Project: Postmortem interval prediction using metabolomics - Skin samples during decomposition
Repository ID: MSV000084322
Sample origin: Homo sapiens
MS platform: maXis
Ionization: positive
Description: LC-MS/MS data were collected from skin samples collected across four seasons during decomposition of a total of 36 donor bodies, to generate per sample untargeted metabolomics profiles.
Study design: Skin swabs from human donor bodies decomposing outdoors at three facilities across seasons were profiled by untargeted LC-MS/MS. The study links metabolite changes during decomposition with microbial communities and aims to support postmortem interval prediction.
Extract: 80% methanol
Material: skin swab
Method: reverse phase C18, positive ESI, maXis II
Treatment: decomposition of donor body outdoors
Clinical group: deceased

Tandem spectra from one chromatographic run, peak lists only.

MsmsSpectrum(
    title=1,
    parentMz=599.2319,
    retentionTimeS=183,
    moz=[181.050, 343.106, 199.060, 283.157, 257.136, 344.104, 182.053, 265.115, 337.096, 255.089, 325.081, 233.081, 401.162, 285.134, 307.088, 235.102, 180.093, 183.059],
    h=[100, 36, 12, 10, 10, 10, 9, 6, 5, 4, 4, 4, 3, 3, 3, 3, 3, 3]
)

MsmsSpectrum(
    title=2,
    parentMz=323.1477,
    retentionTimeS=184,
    moz=[321.131, 265.261, 223.095, 307.161, 123.044, 169.084, 283.262, 254.016, 183.082, 207.080, 163.082, 192.055, 321.083, 169.058, 209.156, 247.091, 129.068, 131.093],
    h=[100, 40, 37, 37, 36, 35, 35, 32, 31, 31, 30, 29, 29, 25, 24, 24, 23, 23]
)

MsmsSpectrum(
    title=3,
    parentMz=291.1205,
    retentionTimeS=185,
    moz=[291.121, 134.072, 173.135, 193.056, 165.025, 239.134, 151.074, 273.105, 223.177, 289.140, 275.130, 189.136, 167.096, 192.076, 108.073, 153.056, 255.149, 254.146],
    h=[100, 9, 9, 8, 8, 8, 7, 7, 6, 6, 6, 6, 6, 6, 6, 6, 5, 5]
)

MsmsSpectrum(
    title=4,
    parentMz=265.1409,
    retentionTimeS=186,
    moz=[265.140, 209.115, 249.124, 207.140, 263.133, 205.127, 191.104, 208.110, 95.076, 179.111, 247.133, 205.087, 223.098, 125.100, 229.144, 253.065, 227.112, 179.068],
    h=[100, 11, 5, 3, 3, 3, 2, 2, 2, 2, 2, 2, 2, 2, 2, 2, 2, 2]
)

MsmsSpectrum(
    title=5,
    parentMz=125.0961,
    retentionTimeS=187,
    moz=[125.093, 97.099, 106.039],
    h=[100, 17, 13]
)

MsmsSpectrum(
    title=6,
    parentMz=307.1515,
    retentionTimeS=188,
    moz=[307.151, 289.138, 305.130, 291.160, 143.102, 272.727, 285.098, 223.100, 254.124, 213.117, 216.996, 264.113, 291.194, 163.028, 273.143, 145.018, 195.021, 219.073],
    h=[100, 3, 2, 2, 2, 2, 1, 1, 1, 1, 1, 1, 1, 1, 1, 1, 1, 1]
)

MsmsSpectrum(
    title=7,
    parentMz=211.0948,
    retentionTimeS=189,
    moz=[149.060, 211.093, 105.031, 193.120, 150.068, 89.041, 149.032, 197.017, 93.071, 159.074, 175.091, 195.143, 178.055, 157.111, 147.121, 178.978, 165.135, 109.054],
    h=[100, 100, 28, 14, 12, 11, 11, 10, 10, 7, 7, 7, 6, 6, 6, 6, 5, 5]
)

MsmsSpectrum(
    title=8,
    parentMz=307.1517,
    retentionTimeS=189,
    moz=[307.152, 181.040, 305.137, 167.076, 252.084, 264.143, 305.117, 183.106, 163.110, 193.085, 272.991, 97.063, 87.046, 183.209, 139.029, 263.177, 265.119, 171.099],
    h=[100, 3, 2, 2, 2, 2, 2, 2, 2, 2, 2, 2, 1, 1, 1, 1, 1, 1]
)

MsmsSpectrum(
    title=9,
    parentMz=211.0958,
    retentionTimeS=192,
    moz=[149.062, 211.094, 105.033, 167.136, 166.131, 81.069, 83.081, 106.030, 123.039, 165.124, 150.042, 193.115, 105.010, 150.062, 195.108, 174.098, 183.062, 192.109],
    h=[100, 88, 38, 10, 10, 9, 9, 9, 8, 8, 8, 7, 7, 6, 6, 6, 6, 6]
)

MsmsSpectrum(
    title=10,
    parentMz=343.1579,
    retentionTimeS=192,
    moz=[163.076, 169.049, 170.058, 341.155, 341.187, 105.031, 164.080, 181.050, 323.145, 171.066, 291.114, 263.120, 181.017, 295.154, 341.091, 141.055, 310.142, 343.162],
    h=[100, 39, 25, 23, 11, 10, 10, 10, 6, 5, 4, 4, 3, 3, 3, 3, 3, 3]
)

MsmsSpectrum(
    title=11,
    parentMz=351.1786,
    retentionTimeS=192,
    moz=[351.178, 349.170, 333.195, 208.088, 185.081, 139.063, 293.144, 315.137, 107.093, 237.107, 105.037, 263.058, 193.086, 221.128, 333.165, 334.214, 111.086, 333.228],
    h=[100, 21, 5, 5, 5, 5, 5, 5, 5, 4, 4, 4, 4, 4, 4, 4, 4, 4]
)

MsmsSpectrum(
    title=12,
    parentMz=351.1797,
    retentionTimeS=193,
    moz=[351.181, 349.165, 349.201, 349.130, 183.099, 333.174, 235.093, 267.131, 273.072, 227.072, 159.108, 223.127, 101.054, 293.070, 93.070, 155.103, 162.084, 259.175],
    h=[100, 20, 15, 9, 8, 7, 6, 5, 5, 5, 5, 4, 4, 4, 4, 4, 4, 4]
)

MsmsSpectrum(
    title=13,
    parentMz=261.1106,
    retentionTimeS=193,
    moz=[261.114, 183.139, 243.159, 97.067, 225.150, 207.119, 183.108, 243.128, 189.104, 131.112, 151.122, 184.137, 165.099, 221.123, 240.074, 245.135, 183.092, 189.125],
    h=[100, 23, 17, 16, 10, 7, 7, 6, 6, 5, 5, 5, 5, 5, 5, 5, 4, 4]
)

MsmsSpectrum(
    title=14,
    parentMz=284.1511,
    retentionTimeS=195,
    moz=[107.087, 266.169, 181.080, 160.988, 267.067, 193.129, 266.252, 99.037, 182.101, 133.104, 170.050, 175.080, 200.144, 105.039, 189.092, 273.094, 237.071, 171.143],
    h=[100, 99, 87, 71, 70, 69, 69, 67, 65, 62, 62, 57, 57, 56, 56, 56, 55, 53]
)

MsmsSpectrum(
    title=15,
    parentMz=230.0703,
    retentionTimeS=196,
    moz=[105.033, 230.066, 215.026, 149.060, 197.011, 160.989, 212.100, 150.056, 179.003, 163.031, 207.053, 181.040, 106.034, 99.048, 216.016, 207.032, 198.017, 165.120],
    h=[100, 41, 33, 32, 32, 28, 25, 22, 22, 19, 17, 17, 16, 11, 11, 8, 8, 7]
)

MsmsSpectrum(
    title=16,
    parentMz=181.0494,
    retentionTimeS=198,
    moz=[181.049, 125.033, 106.037, 163.112, 169.105, 156.045, 125.055, 171.057, 95.056, 157.050, 93.041, 137.092],
    h=[100, 6, 5, 5, 4, 4, 4, 3, 3, 3, 3, 2]
)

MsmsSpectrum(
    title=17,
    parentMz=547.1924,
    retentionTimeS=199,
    moz=[337.105, 338.110, 233.078, 181.053, 305.140, 339.113, 335.162, 338.172, 337.006, 233.014],
    h=[100, 22, 11, 4, 4, 3, 3, 2, 2, 2]
)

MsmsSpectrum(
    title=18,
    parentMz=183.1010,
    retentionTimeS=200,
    moz=[183.099, 165.093, 165.117, 161.098, 123.047, 168.048, 109.108, 124.076, 141.098, 111.079, 155.073, 109.088, 155.965, 167.102, 113.055, 180.014],
    h=[100, 6, 6, 5, 5, 5, 4, 4, 4, 4, 4, 4, 4, 3, 3, 2]
)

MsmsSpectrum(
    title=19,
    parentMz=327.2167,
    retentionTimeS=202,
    moz=[143.104, 325.204, 309.216, 309.170, 293.179, 303.076, 125.101, 325.163, 327.212, 291.187, 233.147, 123.081, 163.115, 311.227, 97.065, 183.073, 125.058, 207.132],
    h=[100, 80, 71, 69, 62, 62, 60, 60, 54, 52, 47, 46, 46, 44, 43, 42, 40, 40]
)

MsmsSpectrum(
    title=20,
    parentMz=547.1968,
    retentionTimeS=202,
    moz=[337.104, 338.106, 233.080, 335.180, 338.042, 181.047, 267.145, 291.058, 234.088, 149.064],
    h=[100, 22, 17, 5, 5, 4, 3, 2, 2, 2]
)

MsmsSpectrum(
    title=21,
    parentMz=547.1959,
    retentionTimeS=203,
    moz=[337.103, 338.101, 233.076, 305.142, 335.172, 337.159, 337.026, 181.043, 323.170, 547.203, 235.057, 335.202, 208.111, 234.088, 308.211, 375.045, 351.178, 287.150],
    h=[100, 19, 17, 9, 6, 6, 4, 4, 4, 3, 3, 3, 2, 2, 2, 2, 2, 2]
)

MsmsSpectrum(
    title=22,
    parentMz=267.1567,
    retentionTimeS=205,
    moz=[267.154, 265.133, 249.125, 249.087, 157.122, 261.123, 139.084, 209.131, 191.076, 231.102, 221.155, 202.094, 248.087, 180.146, 188.153, 161.035, 161.097, 211.090],
    h=[100, 20, 11, 8, 7, 7, 7, 7, 7, 6, 6, 6, 6, 6, 5, 5, 5, 5]
)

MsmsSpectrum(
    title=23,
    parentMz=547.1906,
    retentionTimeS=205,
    moz=[337.103, 338.106, 233.081, 339.110, 305.128, 181.049, 335.185, 233.041, 133.097, 295.049, 365.143, 234.076, 193.117, 85.070, 229.900, 235.084, 185.068, 179.007],
    h=[100, 17, 16, 7, 5, 4, 4, 3, 3, 3, 3, 3, 3, 3, 2, 2, 2, 2]
)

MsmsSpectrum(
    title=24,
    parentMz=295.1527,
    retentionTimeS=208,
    moz=[295.153, 293.137, 277.107, 277.164, 279.129, 247.174, 165.135, 293.190, 274.138, 293.102, 241.134, 250.190, 214.151, 248.177, 207.066, 286.102, 275.165, 156.065],
    h=[100, 13, 8, 7, 7, 6, 6, 6, 5, 5, 5, 5, 5, 4, 4, 4, 4, 4]
)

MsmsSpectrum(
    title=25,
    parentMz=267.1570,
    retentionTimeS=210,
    moz=[267.154, 249.147, 249.091, 265.136, 123.079, 250.142, 167.109, 248.101, 265.199, 231.147, 143.111, 165.127, 221.073, 132.972, 113.061, 207.135, 191.142, 245.072],
    h=[100, 6, 5, 5, 4, 4, 4, 3, 3, 3, 3, 3, 3, 3, 3, 3, 3, 3]
)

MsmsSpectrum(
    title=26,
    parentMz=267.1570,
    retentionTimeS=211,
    moz=[249.143, 221.116, 251.132, 162.093, 183.071, 143.057, 261.121, 179.109, 250.178, 265.146, 167.063, 209.119, 109.104, 251.157, 109.070, 208.136, 95.088, 206.078],
    h=[100, 59, 51, 48, 48, 46, 41, 39, 37, 37, 34, 34, 34, 34, 32, 32, 31, 31]
)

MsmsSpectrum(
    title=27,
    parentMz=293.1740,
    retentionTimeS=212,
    moz=[293.178, 275.150, 283.011, 193.158, 188.125, 291.141, 249.147, 179.070, 151.110, 206.084, 211.096, 277.222, 129.069, 227.155, 125.051, 183.049, 195.141, 255.149],
    h=[100, 31, 27, 27, 26, 24, 23, 22, 21, 21, 21, 21, 20, 20, 19, 18, 18, 18]
)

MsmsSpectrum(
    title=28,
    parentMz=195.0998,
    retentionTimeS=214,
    moz=[195.098, 155.031, 179.151, 167.103, 137.101, 177.122, 190.998, 135.103, 180.100],
    h=[100, 7, 7, 7, 5, 5, 5, 5, 3]
)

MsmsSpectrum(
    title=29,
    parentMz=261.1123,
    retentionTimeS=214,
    moz=[105.035, 243.161, 225.152, 244.177, 109.100, 245.148, 107.090, 215.133, 155.111, 247.082, 156.100, 210.154, 242.171, 209.136, 169.097, 160.087, 173.119, 223.163],
    h=[100, 61, 56, 53, 44, 43, 41, 41, 39, 39, 38, 35, 34, 31, 30, 30, 28, 24]
)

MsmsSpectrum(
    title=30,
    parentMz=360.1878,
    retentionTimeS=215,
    moz=[163.078, 164.080, 307.183, 113.097, 325.205, 145.101, 339.224, 110.081, 211.152, 289.170, 339.106, 173.131, 163.105, 259.152, 180.072, 185.108, 358.187, 105.034],
    h=[100, 20, 13, 11, 10, 9, 9, 8, 8, 7, 7, 7, 7, 7, 7, 7, 7, 6]
)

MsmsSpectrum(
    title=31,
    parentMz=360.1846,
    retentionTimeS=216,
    moz=[163.077, 155.110, 105.025, 323.185, 307.193, 205.099, 164.060, 198.145, 163.042, 174.152, 342.202, 153.074, 295.143, 326.188, 163.109, 164.090, 162.980, 188.964],
    h=[100, 15, 12, 12, 10, 9, 9, 9, 9, 8, 8, 8, 7, 7, 7, 7, 7, 7]
)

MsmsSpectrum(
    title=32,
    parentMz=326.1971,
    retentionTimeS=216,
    moz=[185.114, 291.202, 307.146, 109.100, 267.138, 309.200, 159.123, 309.138, 107.088, 161.104, 205.125, 271.175, 308.163, 191.129, 225.152, 267.168, 112.135, 221.061],
    h=[100, 97, 91, 81, 79, 79, 76, 75, 73, 73, 67, 66, 66, 63, 63, 61, 55, 55]
)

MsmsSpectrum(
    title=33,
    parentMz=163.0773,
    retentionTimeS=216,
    moz=[163.074, 105.035, 107.075, 145.934, 125.080, 131.052, 136.072, 89.051],
    h=[100, 20, 11, 9, 9, 7, 6, 5]
)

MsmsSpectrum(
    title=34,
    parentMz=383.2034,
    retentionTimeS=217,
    moz=[383.199, 123.044, 381.192, 381.224, 381.154, 167.067, 365.190, 205.128, 143.080, 365.217, 225.093, 148.098, 197.123, 183.105, 267.131, 233.075, 269.185, 189.090],
    h=[100, 52, 49, 28, 20, 11, 10, 10, 9, 9, 9, 8, 8, 8, 8, 8, 8, 8]
)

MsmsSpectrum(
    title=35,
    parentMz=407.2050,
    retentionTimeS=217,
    moz=[407.204, 251.128, 405.180, 389.189, 233.111, 240.111, 357.217, 270.053, 193.082, 179.100, 243.155, 337.096, 235.144, 391.244, 154.048, 291.184, 373.228, 127.076],
    h=[100, 17, 15, 9, 8, 5, 5, 5, 4, 4, 4, 4, 4, 4, 4, 4, 4, 4]
)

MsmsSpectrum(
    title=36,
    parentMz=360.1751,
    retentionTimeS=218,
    moz=[163.078, 164.080, 174.119, 329.103, 169.089, 125.093, 224.092, 105.010, 199.133, 215.148, 327.064, 91.049, 175.047, 198.026, 282.715, 261.148, 325.173, 177.105],
    h=[100, 14, 13, 10, 9, 9, 9, 8, 8, 8, 8, 8, 8, 8, 8, 8, 7, 7]
)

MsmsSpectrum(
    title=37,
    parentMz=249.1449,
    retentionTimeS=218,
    moz=[249.144, 231.101, 203.053, 205.167, 95.085, 149.115, 204.063, 167.109, 245.022, 113.060, 151.077, 207.085, 233.088],
    h=[100, 11, 7, 6, 6, 6, 6, 6, 6, 6, 5, 5, 3]
)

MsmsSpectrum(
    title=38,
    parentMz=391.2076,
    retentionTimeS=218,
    moz=[391.209, 373.194, 389.152, 163.079, 389.188, 167.064, 245.135, 389.129, 333.152, 227.133, 231.125, 353.185, 333.174, 243.135, 123.069, 219.143, 235.104, 373.104],
    h=[100, 21, 10, 10, 9, 9, 9, 8, 6, 6, 5, 5, 5, 5, 5, 5, 5, 5]
)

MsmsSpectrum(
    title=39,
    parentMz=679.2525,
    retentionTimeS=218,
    moz=[365.136, 337.102, 366.133, 338.104, 365.194, 367.212, 363.167, 367.158, 364.949, 337.196],
    h=[100, 37, 12, 7, 7, 4, 3, 2, 2, 2]
)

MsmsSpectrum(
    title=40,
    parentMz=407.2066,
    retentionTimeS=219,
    moz=[407.208, 251.121, 405.189, 173.085, 389.208, 233.116, 405.112, 93.074, 221.111, 180.121, 215.096, 181.130, 391.224, 205.094, 177.061, 237.041, 339.215, 390.230],
    h=[100, 18, 16, 7, 6, 5, 5, 5, 4, 4, 4, 4, 4, 4, 4, 4, 4, 4]
)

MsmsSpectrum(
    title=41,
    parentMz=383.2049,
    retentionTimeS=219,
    moz=[381.188, 123.042, 167.072, 183.103, 219.147, 207.113, 226.161, 267.116, 91.051, 211.092, 367.130, 313.096, 343.124, 81.037, 365.181, 193.080, 183.079, 251.116],
    h=[100, 59, 35, 29, 27, 26, 26, 25, 24, 23, 22, 22, 22, 21, 21, 21, 20, 20]
)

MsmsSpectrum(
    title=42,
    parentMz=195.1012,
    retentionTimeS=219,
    moz=[195.098, 101.050, 133.070, 165.022, 159.115, 151.120, 116.009, 176.161, 160.990, 133.103, 113.064],
    h=[100, 33, 23, 23, 22, 21, 18, 18, 17, 14, 13]
)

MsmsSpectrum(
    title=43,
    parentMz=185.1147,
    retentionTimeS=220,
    moz=[185.113, 163.111, 167.107, 167.084, 169.064, 105.025, 106.033, 167.052, 169.124, 156.153, 95.090, 164.095],
    h=[100, 13, 8, 7, 6, 6, 6, 6, 5, 5, 5, 3]
)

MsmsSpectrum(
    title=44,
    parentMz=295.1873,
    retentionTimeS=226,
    moz=[295.184, 209.117, 181.118, 247.146, 276.197, 137.092, 251.164, 241.078, 260.154, 259.086, 167.065, 237.098, 123.086, 129.084, 261.186, 205.131, 151.113, 156.110],
    h=[100, 48, 31, 23, 22, 22, 19, 19, 19, 18, 17, 16, 16, 16, 15, 15, 15, 15]
)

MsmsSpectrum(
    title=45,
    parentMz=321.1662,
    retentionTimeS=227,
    moz=[321.171, 305.151, 298.064, 226.142, 217.086, 319.084, 223.131, 251.031, 225.156, 177.151, 262.148, 127.106, 286.169, 217.047, 165.076, 183.108, 277.169, 124.056],
    h=[100, 15, 10, 9, 9, 9, 8, 8, 8, 8, 8, 8, 8, 7, 7, 7, 7, 7]
)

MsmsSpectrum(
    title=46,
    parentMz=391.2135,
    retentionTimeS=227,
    moz=[389.175, 375.237, 389.240, 176.097, 385.156, 179.144, 195.119, 183.068, 345.142, 185.118, 235.137, 111.041, 123.045, 373.187, 180.979, 333.206, 375.177, 252.085],
    h=[100, 36, 35, 34, 34, 32, 32, 30, 30, 30, 29, 28, 28, 28, 27, 27, 27, 26]
)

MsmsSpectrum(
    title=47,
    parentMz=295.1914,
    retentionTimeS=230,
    moz=[209.114, 293.175, 277.179, 181.120, 211.139, 279.207, 279.135, 167.099, 197.117, 165.085, 261.132, 121.104, 249.146, 97.061, 237.093, 104.074, 125.063, 149.132],
    h=[100, 35, 31, 22, 20, 17, 16, 16, 15, 14, 14, 13, 13, 13, 12, 12, 12, 12]
)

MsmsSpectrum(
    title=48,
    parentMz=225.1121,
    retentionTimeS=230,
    moz=[225.115, 207.140, 127.074, 118.069, 183.060, 95.086, 165.044, 189.100, 151.026, 208.144, 161.079, 163.061, 181.090, 169.058, 165.133, 207.076, 209.154, 178.110],
    h=[100, 41, 25, 22, 22, 21, 21, 19, 18, 18, 17, 17, 17, 14, 14, 14, 14, 14]
)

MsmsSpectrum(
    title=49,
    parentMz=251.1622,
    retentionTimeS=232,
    moz=[251.161, 233.156, 105.030, 206.092, 249.155, 235.066, 221.083, 234.179, 214.117, 149.049, 233.191, 133.066, 191.089, 234.084, 217.155, 235.127, 191.111, 197.121],
    h=[100, 7, 4, 4, 3, 3, 3, 3, 3, 2, 2, 2, 2, 2, 2, 2, 2, 2]
)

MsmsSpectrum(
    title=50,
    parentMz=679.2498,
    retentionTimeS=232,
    moz=[365.135, 337.103, 366.137, 338.106, 335.183, 365.191, 363.179, 367.204, 365.033, 364.170, 677.307, 367.153, 351.206, 365.061, 366.078, 339.107, 367.127, 87.045],
    h=[100, 68, 29, 16, 7, 6, 5, 5, 5, 4, 4, 3, 3, 3, 3, 2, 2, 2]
)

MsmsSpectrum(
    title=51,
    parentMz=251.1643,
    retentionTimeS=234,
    moz=[251.160, 249.110, 167.110, 137.052, 235.156, 178.050, 247.072, 133.103, 107.085, 97.064, 161.100, 217.104, 206.124, 215.133, 99.045, 109.053, 233.145, 188.027],
    h=[100, 10, 5, 5, 5, 5, 5, 5, 5, 4, 4, 4, 4, 4, 3, 3, 3, 3]
)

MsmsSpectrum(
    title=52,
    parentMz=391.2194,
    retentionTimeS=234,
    moz=[373.221, 389.193, 217.142, 245.138, 374.225, 231.109, 157.085, 355.202, 175.097, 247.130, 203.120, 133.094, 293.047, 373.150, 189.108, 232.135, 233.090, 327.163],
    h=[100, 56, 51, 41, 41, 28, 25, 24, 19, 18, 17, 17, 15, 14, 13, 13, 13, 13]
)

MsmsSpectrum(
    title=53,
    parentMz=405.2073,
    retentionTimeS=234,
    moz=[227.128, 387.204, 387.169, 385.221, 245.106, 385.198, 403.203, 245.149, 403.239, 255.127, 261.125, 389.192, 90.055, 209.114, 199.094, 153.062, 189.054, 217.110],
    h=[100, 85, 42, 28, 21, 20, 20, 19, 19, 19, 19, 18, 18, 18, 18, 17, 17, 17]
)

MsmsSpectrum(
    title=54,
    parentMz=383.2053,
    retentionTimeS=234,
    moz=[381.159, 383.207, 381.194, 99.043, 259.122, 95.048, 125.100, 285.141, 195.092, 303.164, 363.194, 321.174, 167.107, 99.026, 137.099, 317.148, 356.097, 199.006],
    h=[100, 99, 67, 62, 38, 38, 37, 30, 29, 27, 25, 24, 22, 22, 22, 22, 22, 21]
)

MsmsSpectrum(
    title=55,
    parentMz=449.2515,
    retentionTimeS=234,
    moz=[449.248, 447.237, 447.207, 447.175, 431.227, 233.118, 447.308, 413.206, 432.231, 178.033, 322.261, 247.132, 225.056, 447.106, 208.081, 411.218, 447.285, 304.131],
    h=[100, 37, 19, 16, 14, 11, 10, 9, 9, 9, 8, 8, 8, 8, 7, 7, 7, 7]
)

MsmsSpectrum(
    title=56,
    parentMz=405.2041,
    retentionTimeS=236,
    moz=[249.108, 227.130, 403.206, 217.147, 369.194, 135.085, 163.085, 243.097, 385.221, 309.186, 373.222, 387.174, 403.148, 339.227, 167.045, 162.070, 387.211, 389.198],
    h=[100, 98, 97, 69, 67, 63, 63, 56, 55, 50, 49, 48, 47, 47, 46, 44, 44, 43]
)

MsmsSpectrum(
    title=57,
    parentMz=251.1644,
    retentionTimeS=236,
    moz=[95.084, 187.112, 99.038, 235.101, 211.137, 181.047, 147.119, 191.095, 235.133, 233.148, 216.002, 199.097, 228.024, 149.125, 192.916, 165.127, 205.126],
    h=[100, 94, 90, 85, 82, 78, 75, 73, 73, 72, 69, 67, 58, 55, 42, 24, 16]
)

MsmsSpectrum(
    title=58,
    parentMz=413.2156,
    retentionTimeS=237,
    moz=[413.220, 411.168, 411.209, 395.240, 167.109, 125.089, 189.118, 377.224, 379.205, 265.181, 239.114, 183.093, 396.163, 229.042, 253.149, 171.101, 352.084, 85.049],
    h=[100, 62, 56, 41, 28, 24, 23, 21, 20, 19, 17, 17, 17, 15, 15, 15, 14, 14]
)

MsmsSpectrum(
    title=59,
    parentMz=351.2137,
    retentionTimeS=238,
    moz=[351.212, 349.201, 183.100, 293.178, 349.147, 99.041, 335.175, 195.100, 222.111, 228.136, 332.189, 333.207, 259.205, 254.067, 123.082, 147.117, 295.189, 100.081],
    h=[100, 41, 6, 6, 6, 6, 5, 5, 5, 5, 4, 4, 4, 4, 4, 4, 4, 4]
)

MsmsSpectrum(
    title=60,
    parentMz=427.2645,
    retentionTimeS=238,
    moz=[427.261, 425.224, 143.105, 407.248, 395.246, 157.064, 250.139, 247.067, 363.211, 127.108, 167.045, 405.003, 223.103, 125.092, 391.165, 180.075, 377.186, 211.101],
    h=[100, 19, 13, 10, 9, 7, 7, 7, 7, 6, 6, 6, 6, 6, 6, 6, 6, 6]
)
